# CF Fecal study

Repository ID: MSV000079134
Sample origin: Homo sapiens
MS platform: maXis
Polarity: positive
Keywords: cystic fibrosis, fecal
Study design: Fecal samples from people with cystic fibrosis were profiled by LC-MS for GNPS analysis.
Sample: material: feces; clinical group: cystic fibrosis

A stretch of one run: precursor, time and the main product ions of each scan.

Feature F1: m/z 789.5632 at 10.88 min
184.072 20
185.080 4
247.168 3
339.262 3
357.283 11
358.287 3
359.282 5
397.272 11
398.277 2
415.279 14
416.149 2
433.289 4
448.285 3
714.550 2
750.577 5
769.593 4
786.607 10
787.599 6
789.564 100

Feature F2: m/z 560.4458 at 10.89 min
109.103 2
119.088 2
159.116 3
198.126 7
210.125 3
215.182 1
244.132 6
249.184 2
256.134 14
257.135 2
279.239 1
373.306 2
514.437 2
541.447 2
557.408 3
557.454 3
558.450 3
560.446 100

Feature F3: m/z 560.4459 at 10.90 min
108.088 1
109.103 3
137.129 2
145.099 1
147.117 2
165.093 2
185.122 1
187.150 2
198.128 6
210.128 5
211.131 2
230.119 3
231.120 1
244.134 7
244.172 1
256.132 13
270.149 4
514.445 3
515.318 2
557.401 2
558.448 2
560.447 100

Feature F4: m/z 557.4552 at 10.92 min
133.101 34
198.126 61
244.134 54
249.251 25
256.137 100
514.438 31
557.458 33

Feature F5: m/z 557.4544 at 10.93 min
184.115 15
198.126 18
210.125 20
230.115 33
231.209 15
244.131 45
256.135 100
262.181 26
488.405 15
514.440 22
519.448 19
555.397 18
557.451 55

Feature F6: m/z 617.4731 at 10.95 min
95.083 4
119.085 6
318.047 3
335.217 7
337.239 7
339.250 9
340.253 7
455.985 5
540.008 4
558.016 5
614.477 5
615.453 23
617.473 100

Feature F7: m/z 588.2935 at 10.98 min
229.134 3
273.124 6
273.157 4
288.147 29
289.150 5
299.140 3
300.146 2
301.155 100
302.158 17
303.160 2
586.279 3
588.294 31

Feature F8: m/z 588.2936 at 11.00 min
229.134 3
259.145 2
273.123 9
273.157 5
288.147 40
289.150 8
299.137 6
300.140 3
301.155 100
302.158 19
303.159 3
515.267 2
586.275 5
588.293 46

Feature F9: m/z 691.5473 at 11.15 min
107.086 7
133.110 5
159.122 5
203.130 5
209.117 5
225.171 6
227.141 5
245.150 9
261.190 10
265.265 6
273.195 12
283.262 10
285.272 6
355.262 100
356.266 19
357.265 10
373.273 22
374.278 11
525.477 5
689.445 6
689.501 6

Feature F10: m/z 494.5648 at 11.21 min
493.406 4
494.564 100

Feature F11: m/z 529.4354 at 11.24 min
161.133 9
175.146 5
191.108 5
259.251 8
412.389 8
458.399 100
458.453 10
459.403 39
527.369 6
529.433 40

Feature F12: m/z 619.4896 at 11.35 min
168.002 7
245.937 5
274.935 7
289.963 4
290.934 5
311.943 4
331.956 5
337.232 5
339.252 13
351.961 7
354.945 4
393.974 6
413.976 12
455.988 5
476.000 5
477.987 9
494.020 4
540.008 14
558.017 7
616.485 7
617.476 100
619.489 88
